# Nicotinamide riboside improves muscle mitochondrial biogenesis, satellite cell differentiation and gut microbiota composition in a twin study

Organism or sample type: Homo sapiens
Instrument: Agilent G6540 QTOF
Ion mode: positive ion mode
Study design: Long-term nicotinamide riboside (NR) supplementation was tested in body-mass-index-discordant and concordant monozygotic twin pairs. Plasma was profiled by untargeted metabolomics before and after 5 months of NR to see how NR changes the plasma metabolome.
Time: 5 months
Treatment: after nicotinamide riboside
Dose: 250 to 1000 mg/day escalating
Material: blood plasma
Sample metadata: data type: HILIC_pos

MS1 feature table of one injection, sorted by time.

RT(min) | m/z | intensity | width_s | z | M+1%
5.76 | 322.286 | 5.5e2 | 7 | - | -
5.76 | 209.139 | 5.0e2 | 13 | - | -
5.76 | 428.339 | 4.5e2 | 5 | - | -
5.76 | 312.361 | 4.4e2 | 6 | - | -
5.77 | 436.338 | 6.5e2 | 15 | - | -
5.78 | 176.041 | 7.4e2 | 2 | - | -
5.78 | 114.066 | 7.1e2 | 4 | - | -
5.78 | 237.169 | 6.9e2 | 20 | - | -
5.78 | 311.314 | 5.0e2 | 16 | - | -
5.79 | 151.096 | 2.3e3 | 67 | - | -
5.79 | 136.048 | 1.3e3 | 2 | - | -
5.79 | 483.411 | 7.0e2 | 12 | - | -
5.79 | 89.059 | 4.0e2 | 12 | - | -
5.80 | 584.472 | 7.0e2 | 38 | - | -
5.80 | 276.195 | 5.1e2 | 7 | - | -
5.81 | 193.142 | 8.2e2 | 28 | - | -
5.81 | 383.397 | 8.2e2 | 7 | - | -
5.81 | 571.460 | 6.1e2 | 11 | - | -
5.81 | 406.327 | 4.6e2 | 5 | - | -
5.81 | 679.512 | 4.5e2 | 7 | - | -
5.82 | 333.302 | 4.2e2 | 7 | - | -
5.83 | 168.123 | 1.1e3 | 35 | - | -
5.83 | 180.087 | 1.0e3 | 13 | - | -
5.83 | 392.286 | 7.4e2 | 13 | - | -
5.83 | 336.316 | 7.0e2 | 7 | - | -
5.83 | 272.233 | 5.3e2 | 18 | - | -
5.83 | 146.080 | 5.1e2 | 2 | - | -
5.84 | 189.087 | 9.7e2 | 5 | - | -
5.84 | 138.058 | 7.7e2 | 6 | - | -
5.84 | 392.291 | 7.5e2 | 9 | - | -
5.84 | 161.091 | 6.5e2 | 2 | - | -
5.84 | 752.501 | 6.3e2 | 5 | - | -
5.84 | 203.103 | 6.3e2 | 13 | - | -
5.84 | 276.192 | 5.7e2 | 4 | - | -
5.85 | 86.060 | 2.2e3 | 2 | - | -
5.85 | 308.295 | 8.8e2 | 18 | - | -
5.85 | 114.055 | 8.2e2 | 4 | - | -
5.85 | 122.054 | 7.6e2 | 12 | - | -
5.85 | 244.193 | 7.3e2 | 2 | - | -
5.85 | 428.337 | 6.3e2 | 7 | - | -
5.85 | 229.200 | 3.9e2 | 6 | - | -
5.86 | 496.421 | 1.2e3 | 37 | 1 | 40
5.86 | 425.368 | 6.5e2 | 8 | - | -
5.86 | 428.382 | 5.1e2 | 15 | - | -
5.86 | 226.179 | 4.3e2 | 9 | - | -
5.87 | 222.111 | 7.5e2 | 3 | - | -
5.87 | 213.196 | 4.4e2 | 4 | - | -
5.88 | 103.049 | 5.2e2 | 10 | - | -
5.88 | 157.134 | 4.3e2 | 9 | - | -
5.89 | 198.088 | 1.8e3 | 3 | - | -
5.89 | 243.288 | 7.0e2 | 9 | - | -
5.89 | 195.185 | 5.5e2 | 16 | - | -
5.90 | 188.103 | 8.9e2 | 2 | - | -
5.90 | 143.117 | 5.7e2 | 8 | - | -
5.90 | 210.160 | 5.3e2 | 20 | - | -
5.90 | 333.298 | 4.8e2 | 8 | - | -
5.91 | 76.039 | 6.3e2 | 3 | - | -
5.91 | 283.175 | 4.5e2 | 10 | - | -
5.92 | 247.093 | 1.6e3 | 3 | - | -
5.92 | 312.326 | 6.0e2 | 9 | - | -
5.92 | 316.320 | 4.5e2 | 26 | - | -
5.93 | 132.074 | 1.9e3 | 5 | - | -
5.93 | 116.071 | 6.3e2 | 7 | - | -
5.93 | 196.125 | 5.2e2 | 9 | - | -
5.93 | 149.023 | 5.1e2 | 26 | - | -
5.93 | 295.212 | 4.8e2 | 9 | - | -
5.95 | 148.097 | 8.6e2 | 5 | - | -
5.95 | 171.075 | 7.5e2 | 4 | - | -
5.95 | 336.319 | 5.6e2 | 16 | - | -
5.95 | 123.055 | 5.4e2 | 4 | - | -
5.95 | 708.504 | 5.2e2 | 15 | 1 | 41
5.95 | 469.393 | 4.0e2 | 12 | - | -
5.96 | 162.114 | 7.2e2 | 15 | - | -
5.96 | 513.418 | 4.9e2 | 14 | - | -
5.96 | 256.176 | 4.8e2 | 17 | - | -
5.96 | 675.679 | 4.1e2 | 4 | - | -
5.97 | 180.089 | 7.9e2 | 5 | - | -
5.97 | 142.098 | 4.2e2 | 9 | - | -
5.98 | 364.341 | 1.0e3 | 48 | - | -
5.98 | 392.290 | 7.9e2 | 10 | - | -
5.98 | 171.148 | 5.1e2 | 10 | - | -
5.98 | 381.341 | 4.5e2 | 12 | - | -
5.99 | 164.029 | 1.5e3 | 3 | - | -
5.99 | 56.049 | 1.5e3 | 3 | - | -
5.99 | 436.112 | 8.7e2 | 2 | - | -
5.99 | 453.396 | 5.2e2 | 28 | - | -
5.99 | 458.098 | 5.1e2 | 3 | - | -
5.99 | 312.360 | 4.6e2 | 2 | - | -
5.99 | 213.196 | 4.5e2 | 6 | - | -
6.00 | 556.442 | 8.9e2 | 45 | - | -
6.00 | 435.322 | 8.5e2 | 20 | - | -
6.00 | 394.165 | 7.2e2 | 22 | - | -
6.00 | 171.076 | 7.1e2 | 21 | - | -
6.00 | 416.147 | 6.4e2 | 12 | - | -
6.00 | 141.066 | 5.4e2 | 10 | - | -
6.00 | 251.185 | 4.9e2 | 11 | - | -
6.00 | 125.985 | 4.0e2 | 4 | - | -
6.01 | 308.295 | 1.0e3 | 9 | - | -
6.01 | 212.146 | 9.1e2 | 44 | - | -
6.01 | 707.491 | 6.0e2 | 75 | - | -
6.01 | 497.421 | 5.5e2 | 20 | - | -
6.01 | 322.285 | 5.2e2 | 2 | - | -
6.01 | 416.143 | 4.3e2 | 10 | - | -
6.01 | 157.132 | 3.9e2 | 8 | - | -
6.02 | 203.113 | 8.8e2 | 6 | - | -
6.02 | 197.089 | 4.9e2 | 4 | - | -
6.02 | 189.123 | 4.2e2 | 5 | - | -
6.02 | 179.127 | 3.8e2 | 10 | - | -
6.03 | 244.191 | 8.1e2 | 17 | - | -
6.03 | 187.109 | 7.2e2 | 3 | - | -
6.03 | 161.090 | 4.5e2 | 4 | - | -
6.03 | 295.130 | 4.0e2 | 2 | - | -
6.03 | 131.081 | 3.8e2 | 6 | - | -
6.04 | 229.196 | 4.3e2 | 4 | - | -
6.04 | 152.116 | 4.1e2 | 15 | - | -
6.04 | 142.947 | 4.0e2 | 12 | - | -
6.04 | 212.174 | 4.0e2 | 11 | - | -
6.05 | 226.179 | 8.9e2 | 7 | - | -
6.05 | 628.499 | 5.7e2 | 24 | - | -
6.05 | 156.077 | 5.4e2 | 5 | - | -
6.05 | 142.097 | 5.3e2 | 8 | - | -
6.05 | 197.129 | 4.5e2 | 6 | - | -
6.05 | 165.112 | 4.0e2 | 19 | - | -
6.06 | 184.072 | 2.1e3 | 3 | - | -
6.06 | 266.222 | 6.1e2 | 27 | - | -
6.07 | 317.056 | 1.4e3 | 15 | - | -
6.07 | 216.968 | 5.5e2 | 6 | - | -
6.08 | 114.055 | 8.6e2 | 12 | - | -
6.08 | 229.199 | 5.6e2 | 7 | - | -
6.08 | 80.947 | 5.2e2 | 4 | - | -
6.08 | 167.013 | 4.1e2 | 16 | - | -
6.09 | 195.185 | 4.8e2 | 14 | - | -
6.10 | 162.125 | 4.0e2 | 12 | - | -
6.10 | 145.077 | 3.9e2 | 6 | - | -
6.11 | 198.160 | 1.2e3 | 24 | - | -
6.11 | 382.379 | 1.2e3 | 14 | - | -
6.11 | 272.233 | 5.5e2 | 25 | - | -
6.11 | 111.055 | 5.4e2 | 8 | - | -
6.11 | 103.050 | 3.9e2 | 5 | - | -
6.12 | 188.092 | 1.5e3 | 2 | - | -
6.12 | 222.113 | 9.5e2 | 37 | - | -
6.12 | 216.970 | 5.1e2 | 3 | - | -
6.12 | 105.041 | 5.0e2 | 7 | - | -
6.12 | 210.160 | 5.0e2 | 12 | - | -
6.12 | 428.385 | 4.5e2 | 10 | - | -
6.13 | 367.151 | 1.4e3 | 2 | - | -
6.13 | 378.323 | 6.2e2 | 6 | - | -
6.14 | 288.290 | 1.5e3 | 25 | - | -
6.14 | 383.398 | 1.1e3 | 18 | - | -
6.14 | 483.406 | 9.2e2 | 6 | - | -
6.14 | 227.173 | 9.0e2 | 20 | - | -
6.14 | 242.221 | 5.4e2 | 7 | - | -
6.14 | 196.126 | 3.9e2 | 6 | - | -
6.15 | 310.311 | 1.8e3 | 86 | - | -
6.15 | 180.087 | 9.5e2 | 11 | - | -
6.15 | 336.314 | 7.8e2 | 10 | - | -
6.15 | 150.113 | 6.4e2 | 31 | - | -
6.15 | 90.055 | 4.2e2 | 7 | - | -
6.16 | 333.301 | 5.9e2 | 11 | - | -
6.16 | 243.288 | 5.5e2 | 19 | - | -
6.16 | 226.181 | 4.9e2 | 7 | - | -
6.16 | 123.055 | 4.8e2 | 9 | - | -
6.16 | 538.539 | 3.8e2 | 11 | - | -
6.16 | 351.330 | 3.8e2 | 7 | - | -
6.17 | 152.037 | 9.9e2 | 2 | - | -
6.17 | 600.467 | 7.6e2 | 33 | - | -
6.17 | 308.293 | 6.1e2 | 7 | - | -
6.17 | 251.182 | 3.9e2 | 5 | - | -
6.17 | 193.145 | 3.8e2 | 4 | - | -
6.18 | 663.454 | 1.4e3 | 11 | - | -
6.18 | 158.963 | 7.2e2 | 4 | - | -
6.18 | 125.986 | 5.6e2 | 13 | - | -
6.18 | 708.502 | 5.6e2 | 7 | 1 | 57
6.18 | 208.136 | 4.3e2 | 5 | - | -
6.19 | 182.962 | 6.2e2 | 6 | - | -
6.20 | 322.284 | 4.5e2 | 14 | - | -
6.20 | 157.134 | 4.1e2 | 12 | - | -
6.22 | 300.109 | 1.0e3 | 2 | - | -
6.22 | 226.160 | 9.8e2 | 5 | - | -
6.22 | 439.382 | 7.4e2 | 44 | - | -
6.22 | 213.197 | 6.2e2 | 4 | - | -
6.22 | 145.076 | 5.5e2 | 9 | - | -
6.22 | 182.985 | 4.3e2 | 7 | - | -
6.22 | 114.065 | 4.0e2 | 7 | - | -
6.22 | 644.495 | 4.0e2 | 24 | - | -
6.23 | 358.369 | 4.4e2 | 14 | - | -
6.25 | 125.107 | 1.8e3 | 34 | - | -
6.25 | 380.337 | 9.6e2 | 47 | - | -
6.25 | 90.935 | 5.0e2 | 9 | - | -
6.25 | 282.278 | 4.4e2 | 13 | - | -
6.25 | 103.050 | 4.0e2 | 3 | - | -
6.26 | 284.294 | 1.3e3 | 7 | 1 | 24
6.26 | 223.989 | 8.2e2 | 10 | - | -
6.26 | 308.298 | 6.1e2 | 5 | - | -
6.27 | 162.076 | 1.0e3 | 5 | - | -
6.27 | 208.133 | 6.3e2 | 26 | - | -
6.28 | 469.395 | 4.0e2 | 2 | - | -
6.29 | 184.144 | 2.0e3 | 8 | - | -
6.29 | 377.325 | 6.6e2 | 13 | - | -
6.30 | 264.120 | 1.2e3 | 3 | - | -
6.30 | 510.112 | 1.0e3 | 2 | - | -
6.30 | 196.146 | 6.3e2 | 12 | - | -
6.30 | 521.122 | 5.4e2 | 3 | - | -
6.30 | 353.075 | 4.0e2 | 6 | - | -
6.30 | 129.067 | 3.9e2 | 6 | - | -
6.31 | 342.062 | 2.2e3 | 3 | - | -
6.31 | 478.037 | 2.0e3 | 4 | - | -
6.31 | 477.162 | 1.9e3 | 2 | - | -
6.31 | 347.065 | 1.8e3 | 4 | - | -
6.31 | 159.150 | 1.6e3 | 4 | - | -
6.31 | 492.127 | 1.6e3 | 3 | - | -
6.31 | 337.109 | 1.2e3 | 3 | - | -
6.31 | 514.108 | 1.2e3 | 2 | - | -
6.31 | 809.522 | 1.2e3 | 4 | 1 | 46
6.31 | 369.047 | 1.2e3 | 3 | - | -
6.31 | 151.047 | 1.1e3 | 3 | - | -
6.31 | 609.193 | 9.7e2 | 3 | - | -
6.31 | 499.144 | 9.3e2 | 3 | - | -
6.31 | 152.032 | 8.6e2 | 3 | - | -
6.31 | 578.099 | 6.9e2 | 2 | - | -
6.31 | 416.147 | 6.6e2 | 5 | - | -
6.31 | 646.092 | 6.2e2 | 2 | - | -
6.31 | 196.144 | 5.8e2 | 9 | - | -
6.31 | 145.985 | 5.6e2 | 23 | - | -
6.31 | 631.175 | 5.0e2 | 3 | - | -
6.31 | 527.140 | 4.9e2 | 5 | - | -
6.31 | 156.113 | 4.6e2 | 14 | - | -
6.31 | 417.152 | 3.8e2 | 6 | - | -
6.32 | 331.093 | 1.2e3 | 4 | - | -
6.32 | 359.093 | 9.5e2 | 5 | - | -
6.32 | 157.169 | 9.4e2 | 3 | - | -
6.32 | 346.060 | 7.5e2 | 3 | - | -
6.32 | 203.064 | 5.6e2 | 29 | - | -
6.32 | 537.098 | 4.7e2 | 3 | - | -
6.32 | 167.129 | 4.2e2 | 3 | - | -
6.32 | 129.065 | 4.0e2 | 11 | - | -
6.33 | 198.162 | 5.2e2 | 5 | - | -
6.33 | 463.122 | 4.5e2 | 4 | - | -
6.34 | 309.987 | 9.8e2 | 3 | - | -
6.34 | 227.176 | 8.2e2 | 7 | - | -
6.34 | 378.323 | 5.0e2 | 9 | - | -
6.34 | 432.119 | 4.4e2 | 4 | - | -
6.34 | 166.122 | 4.1e2 | 11 | - | -
6.35 | 171.149 | 4.8e2 | 7 | - | -
6.35 | 195.185 | 4.4e2 | 10 | - | -
6.35 | 226.051 | 4.0e2 | 4 | - | -
6.36 | 493.085 | 5.0e2 | 9 | - | -
6.36 | 223.156 | 4.8e2 | 7 | - | -
6.36 | 425.365 | 4.1e2 | 4 | - | -
6.36 | 322.288 | 4.0e2 | 4 | - | -
6.36 | 199.181 | 3.8e2 | 4 | - | -
6.37 | 190.119 | 1.1e3 | 3 | - | -
6.37 | 451.054 | 8.2e2 | 2 | - | -
6.38 | 104.071 | 1.5e3 | 7 | - | -
6.38 | 317.055 | 8.8e2 | 4 | - | -
6.38 | 436.340 | 7.0e2 | 7 | - | -
6.38 | 162.074 | 5.6e2 | 6 | - | -
6.38 | 223.987 | 4.9e2 | 12 | - | -
6.38 | 251.185 | 4.4e2 | 10 | - | -
6.38 | 384.404 | 4.1e2 | 6 | - | -
6.39 | 141.959 | 4.8e2 | 5 | - | -
6.39 | 171.076 | 4.6e2 | 4 | - | -
6.39 | 162.112 | 4.4e2 | 7 | - | -
6.40 | 487.947 | 1.1e3 | 21 | 1 | 45
6.40 | 736.989 | 9.6e2 | 16 | 1 | 47
6.41 | 500.044 | 6.7e2 | 2 | - | -
6.41 | 372.346 | 5.9e2 | 5 | - | -
6.41 | 152.118 | 5.7e2 | 13 | - | -
6.41 | 584.468 | 4.6e2 | 7 | - | -
6.41 | 88.039 | 3.9e2 | 3 | - | -
6.42 | 87.055 | 2.2e3 | 3 | - | -
6.42 | 824.073 | 2.1e3 | 2 | 1 | 34
6.42 | 114.055 | 1.0e3 | 6 | - | -
6.42 | 537.534 | 9.7e2 | 35 | - | -
6.42 | 116.034 | 7.5e2 | 2 | - | -
6.42 | 823.066 | 7.3e2 | 2 | - | -
6.42 | 571.459 | 5.1e2 | 49 | - | -
6.42 | 322.284 | 5.0e2 | 6 | - | -
6.42 | 428.334 | 4.5e2 | 4 | - | -
6.42 | 333.299 | 4.5e2 | 6 | - | -
6.43 | 244.192 | 7.3e2 | 8 | - | -
6.43 | 1404.015 | 5.6e2 | 11 | - | -
6.43 | 74.024 | 4.9e2 | 2 | - | -
6.43 | 1395.030 | 4.8e2 | 5 | - | -
6.43 | 1060.513 | 4.2e2 | 6 | - | -
6.43 | 746.946 | 4.2e2 | 6 | - | -
6.43 | 644.494 | 3.9e2 | 10 | - | -
6.43 | 337.142 | 3.8e2 | 4 | - | -
6.43 | 285.298 | 3.8e2 | 4 | - | -
6.44 | 1383.032 | 2.2e3 | 6 | 1 | 119
6.44 | 1436.951 | 2.2e3 | 7 | 1 | 116
6.44 | 1406.019 | 1.3e3 | 10 | 1 | 88
6.44 | 1035.026 | 9.5e2 | 7 | - | -
6.44 | 1434.954 | 7.6e2 | 7 | - | -
6.44 | 394.165 | 7.2e2 | 13 | - | -
6.44 | 675.675 | 6.8e2 | 9 | - | -
6.44 | 1076.980 | 5.8e2 | 7 | - | -
6.44 | 1411.507 | 4.7e2 | 4 | - | -
6.44 | 1222.020 | 4.4e2 | 6 | - | -
6.44 | 1042.036 | 4.0e2 | 4 | - | -
6.44 | 1064.487 | 4.0e2 | 4 | - | -
6.44 | 1584.004 | 3.9e2 | 2 | - | -
6.45 | 1059.005 | 1.4e3 | 13 | - | -
6.45 | 302.020 | 1.2e3 | 9 | - | -
6.45 | 344.014 | 1.0e3 | 8 | - | -
6.45 | 428.337 | 7.7e2 | 31 | - | -
6.45 | 1058.007 | 7.3e2 | 9 | - | -
6.45 | 786.956 | 6.7e2 | 13 | - | -
6.45 | 331.054 | 6.2e2 | 9 | - | -
6.45 | 371.076 | 6.2e2 | 3 | - | -
6.45 | 226.179 | 6.1e2 | 9 | - | -
6.45 | 1237.491 | 5.6e2 | 4 | 1 | 65
6.45 | 1248.481 | 4.2e2 | 5 | 2 | 90
6.45 | 1089.945 | 3.9e2 | 4 | - | -
6.45 | 1594.488 | 3.8e2 | 4 | 1 | 73
6.45 | 1048.510 | 3.8e2 | 6 | 2 | 114
6.45 | 693.528 | 3.7e2 | 6 | - | -
6.46 | 1036.029 | 2.3e3 | 7 | - | -
6.46 | 1061.016 | 2.3e3 | 10 | - | -
6.46 | 690.023 | 1.8e3 | 7 | - | -
6.46 | 132.066 | 1.5e3 | 6 | - | -
6.46 | 1382.034 | 1.1e3 | 7 | - | -
6.46 | 1091.949 | 9.6e2 | 8 | - | -
6.46 | 1405.018 | 8.7e2 | 9 | - | -
6.46 | 336.323 | 6.2e2 | 7 | - | -
6.46 | 1233.005 | 5.9e2 | 5 | - | -
6.46 | 303.027 | 5.6e2 | 12 | - | -
6.46 | 730.978 | 5.2e2 | 8 | - | -
6.47 | 1092.954 | 1.2e3 | 7 | 1 | 59
6.47 | 1435.957 | 9.9e2 | 7 | - | -
6.47 | 787.953 | 7.1e2 | 16 | - | -
6.47 | 1408.026 | 6.5e2 | 10 | 1 | 58
6.47 | 1432.969 | 5.8e2 | 6 | 1 | 68
6.47 | 1381.029 | 5.8e2 | 6 | - | -
6.47 | 311.314 | 5.2e2 | 12 | - | -
6.47 | 232.015 | 5.0e2 | 6 | - | -
6.47 | 316.324 | 5.0e2 | 7 | - | -
6.47 | 1064.988 | 4.6e2 | 6 | 2 | 112
6.47 | 1074.977 | 4.2e2 | 12 | - | -
6.47 | 243.207 | 4.1e2 | 3 | - | -
6.47 | 1427.997 | 4.0e2 | 10 | - | -
6.48 | 1041.039 | 9.3e2 | 7 | - | -
6.48 | 381.986 | 8.3e2 | 16 | - | -
6.48 | 658.509 | 7.2e2 | 4 | - | -
6.48 | 712.003 | 6.2e2 | 4 | - | -
6.48 | 703.514 | 6.1e2 | 5 | - | -
6.48 | 247.094 | 5.9e2 | 3 | - | -
6.48 | 689.018 | 5.4e2 | 7 | - | -
6.48 | 1410.998 | 5.2e2 | 5 | - | -
6.48 | 1394.530 | 5.2e2 | 5 | - | -
6.48 | 273.042 | 4.8e2 | 4 | - | -
6.48 | 1440.972 | 4.8e2 | 5 | 1 | 58
6.48 | 155.118 | 4.4e2 | 5 | - | -
6.48 | 876.514 | 4.1e2 | 4 | - | -
6.48 | 1459.938 | 3.9e2 | 13 | 1 | 102
6.50 | 713.001 | 9.6e2 | 13 | - | -
6.50 | 180.088 | 6.3e2 | 4 | - | -
6.50 | 1090.950 | 5.6e2 | 8 | - | -
6.50 | 789.991 | 4.2e2 | 12 | - | -
6.51 | 1062.016 | 1.1e3 | 9 | - | -
6.51 | 146.080 | 6.5e2 | 14 | - | -
6.51 | 363.309 | 5.3e2 | 32 | - | -
6.51 | 235.092 | 4.8e2 | 23 | - | -
6.51 | 1075.981 | 4.4e2 | 15 | - | -
6.51 | 1104.967 | 3.8e2 | 12 | - | -
6.52 | 1081.990 | 9.5e2 | 8 | 1 | 100
6.52 | 157.061 | 9.4e2 | 16 | - | -
6.52 | 527.433 | 7.0e2 | 51 | - | -
6.52 | 1059.505 | 5.0e2 | 7 | - | -
6.52 | 729.972 | 4.4e2 | 6 | - | -
6.53 | 453.398 | 4.9e2 | 9 | - | -
6.53 | 282.279 | 4.4e2 | 13 | - | -
6.53 | 1429.007 | 4.1e2 | 7 | 1 | 55
6.53 | 112.039 | 3.9e2 | 8 | - | -
6.54 | 288.156 | 1.3e3 | 2 | - | -
6.54 | 308.294 | 7.2e2 | 64 | - | -
6.54 | 198.160 | 6.0e2 | 5 | - | -
6.54 | 212.140 | 5.3e2 | 5 | - | -
6.54 | 358.369 | 4.5e2 | 15 | - | -
6.55 | 113.071 | 2.0e3 | 2 | - | -
6.55 | 521.106 | 1.6e3 | 3 | - | -
6.55 | 867.114 | 1.5e3 | 2 | 1 | 88
6.55 | 544.093 | 1.0e3 | 3 | - | -
6.55 | 70.065 | 8.2e2 | 3 | - | -
6.55 | 543.086 | 6.9e2 | 2 | - | -
6.55 | 890.102 | 5.8e2 | 2 | - | -
6.55 | 279.159 | 5.6e2 | 18 | - | -
6.55 | 141.066 | 5.4e2 | 6 | - | -
6.55 | 243.286 | 4.5e2 | 4 | - | -
6.55 | 114.065 | 4.1e2 | 6 | - | -
6.55 | 1103.981 | 3.9e2 | 9 | - | -
6.56 | 198.086 | 1.5e3 | 2 | - | -
6.56 | 264.120 | 1.1e3 | 2 | - | -
6.56 | 116.070 | 7.7e2 | 12 | - | -
6.56 | 193.143 | 7.3e2 | 10 | - | -
6.56 | 115.087 | 5.8e2 | 3 | - | -
6.56 | 468.090 | 5.6e2 | 13 | - | -
6.56 | 1080.989 | 5.2e2 | 12 | - | -
6.56 | 365.345 | 4.0e2 | 10 | - | -
6.56 | 351.326 | 3.8e2 | 4 | - | -
